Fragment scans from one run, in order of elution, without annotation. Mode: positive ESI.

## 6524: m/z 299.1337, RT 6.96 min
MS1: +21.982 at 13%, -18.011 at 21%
DOMINANT (over 60%) | 124.079 170.086
MAJOR (25 to 60%) | 98.986 109.074 148.016 149.067 264.096

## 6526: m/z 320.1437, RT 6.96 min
DOMINANT (over 60%) | 74.057 84.047
MAJOR (25 to 60%) | 70.062 173.084

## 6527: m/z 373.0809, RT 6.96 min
DOMINANT (over 60%) | 175.113 312.162 329.210
MAJOR (25 to 60%) | 70.062 116.072 136.062 171.995 217.993 223.116 241.111 241.135 250.160 254.159 255.143 276.165 293.174

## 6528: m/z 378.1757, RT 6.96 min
DOMINANT (over 60%) | 223.103 321.031
MAJOR (25 to 60%) | 233.004 233.019 234.005
MINOR (5 to 25%) | 56.048 102.055 130.088 134.083 134.094 168.039 188.098 195.104 200.016 200.036 201.023 220.039 223.118

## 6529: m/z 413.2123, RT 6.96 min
DOMINANT (over 60%) | 110.064 129.097 267.096 284.169 285.131
MAJOR (25 to 60%) | 59.059 70.062 156.074 225.091 239.114 249.092 266.148 266.166 285.100 350.125

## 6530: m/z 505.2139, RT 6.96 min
DOMINANT (over 60%) | 102.053 259.125 284.112 375.212 463.185 503.653

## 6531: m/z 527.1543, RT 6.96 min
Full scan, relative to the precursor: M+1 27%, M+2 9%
DOMINANT (over 60%) | 527.154
MINOR (5 to 25%) | 129.101 186.120
TRACE (up to 5%) | 129.109 203.044 203.068 213.111 315.159 324.039 347.079 347.105 365.104 412.194

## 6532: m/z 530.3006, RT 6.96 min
DOMINANT (over 60%) | 530.304
MAJOR (25 to 60%) | 513.286
MINOR (5 to 25%) | 129.097 200.028 200.047 232.130 353.068 527.154

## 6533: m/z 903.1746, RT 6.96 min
DOMINANT (over 60%) | 574.142
MAJOR (25 to 60%) | 903.186
MINOR (5 to 25%) | 136.056 574.085 768.088 768.135 768.170 884.879

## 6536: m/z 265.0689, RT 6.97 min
DOMINANT (over 60%) | 122.073
MINOR (5 to 25%) | 74.059 81.039 98.983 100.071 117.076 144.037 144.049 144.061

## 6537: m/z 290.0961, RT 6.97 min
DOMINANT (over 60%) | 87.050 87.058 185.052
MAJOR (25 to 60%) | 70.025 70.062 72.075 72.084 86.063 88.037 96.041 98.050 116.031 117.073 129.062 141.058 175.111 191.066

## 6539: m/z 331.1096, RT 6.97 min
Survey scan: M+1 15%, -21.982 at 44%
DOMINANT (over 60%) | 226.060 226.075
MAJOR (25 to 60%) | 126.050 128.024 128.035 143.032 286.081
MINOR (5 to 25%) | 98.980 129.107 138.053 144.061 144.069 149.067 269.104 269.118 286.107 287.125

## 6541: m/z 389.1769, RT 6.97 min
DOMINANT (over 60%) | 175.122
MAJOR (25 to 60%) | 70.061 158.087
MINOR (5 to 25%) | 88.037 88.042 100.038 111.044 112.084 113.068 115.087 116.063 116.073 158.050 235.989 255.107 273.119 274.193 290.146

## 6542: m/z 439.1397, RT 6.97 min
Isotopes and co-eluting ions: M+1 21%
DOMINANT (over 60%) | 277.081
MAJOR (25 to 60%) | 213.126
MINOR (5 to 25%) | 70.062 342.183 347.077 421.106

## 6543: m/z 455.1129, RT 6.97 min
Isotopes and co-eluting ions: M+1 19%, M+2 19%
DOMINANT (over 60%) | 110.069
MAJOR (25 to 60%) | 216.063 219.019 243.081 357.131

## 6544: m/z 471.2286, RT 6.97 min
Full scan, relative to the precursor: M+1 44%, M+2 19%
DOMINANT (over 60%) | 471.225
MINOR (5 to 25%) | 70.067 110.063 115.084 137.059 197.109 215.106 249.090 351.146 384.136 384.161 384.177 408.144 414.199 426.164

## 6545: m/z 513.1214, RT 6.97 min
DOMINANT (over 60%) | 264.052 513.117
MAJOR (25 to 60%) | 133.081 206.050 231.035 231.048 250.089 384.078 421.230 438.253

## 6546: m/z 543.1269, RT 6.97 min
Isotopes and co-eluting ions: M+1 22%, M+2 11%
DOMINANT (over 60%) | 543.102 543.118 543.314
MAJOR (25 to 60%) | 543.167
MINOR (5 to 25%) | 543.278

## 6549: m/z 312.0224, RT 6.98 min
DOMINANT (over 60%) | 76.023 88.019 110.077 111.069 156.067 157.080 162.018 266.286 267.109

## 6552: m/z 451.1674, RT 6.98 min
DOMINANT (over 60%) | 451.152
MAJOR (25 to 60%) | 451.053 451.173

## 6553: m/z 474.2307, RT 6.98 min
DOMINANT (over 60%) | 474.231
MAJOR (25 to 60%) | 88.039

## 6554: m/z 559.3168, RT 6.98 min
DOMINANT (over 60%) | 559.320
MAJOR (25 to 60%) | 559.213 559.273 559.333

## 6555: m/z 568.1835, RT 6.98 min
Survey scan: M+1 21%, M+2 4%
DOMINANT (over 60%) | 568.178
TRACE (up to 5%) | 550.162

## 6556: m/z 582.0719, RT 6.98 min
DOMINANT (over 60%) | 97.028 405.002 568.175 568.212
MAJOR (25 to 60%) | 204.099 274.973 292.994
MINOR (5 to 25%) | 144.069 184.070 366.147 370.056 405.036 563.992 568.148

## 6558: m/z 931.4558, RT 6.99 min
DOMINANT (over 60%) | 931.424 931.462
MAJOR (25 to 60%) | 931.364 931.505
MINOR (5 to 25%) | 931.089 931.158 931.239

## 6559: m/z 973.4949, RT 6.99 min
DOMINANT (over 60%) | 973.484
MAJOR (25 to 60%) | 970.408

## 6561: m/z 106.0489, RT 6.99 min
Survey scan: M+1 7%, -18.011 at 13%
DOMINANT (over 60%) | 60.045

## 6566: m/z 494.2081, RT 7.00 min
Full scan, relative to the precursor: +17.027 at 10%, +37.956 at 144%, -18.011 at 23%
DOMINANT (over 60%) | 204.084 266.148 273.109 273.123 379.169
MAJOR (25 to 60%) | 70.063 126.053 172.073 183.143 204.072 257.075 291.118

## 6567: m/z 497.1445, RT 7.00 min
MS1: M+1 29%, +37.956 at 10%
DOMINANT (over 60%) | 497.149
MINOR (5 to 25%) | 249.096 335.077 335.100 382.227 391.980

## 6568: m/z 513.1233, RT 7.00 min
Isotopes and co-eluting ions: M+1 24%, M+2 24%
DOMINANT (over 60%) | 513.126
MAJOR (25 to 60%) | 384.097
MINOR (5 to 25%) | 70.062 177.024 211.020 235.014 360.055 383.205

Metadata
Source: Homo sapiens
Acquired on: ABI Sciex 6600 TripleTOF
Material: Cultured cells
Strain: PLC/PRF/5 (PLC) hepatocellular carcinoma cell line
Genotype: wild type
Run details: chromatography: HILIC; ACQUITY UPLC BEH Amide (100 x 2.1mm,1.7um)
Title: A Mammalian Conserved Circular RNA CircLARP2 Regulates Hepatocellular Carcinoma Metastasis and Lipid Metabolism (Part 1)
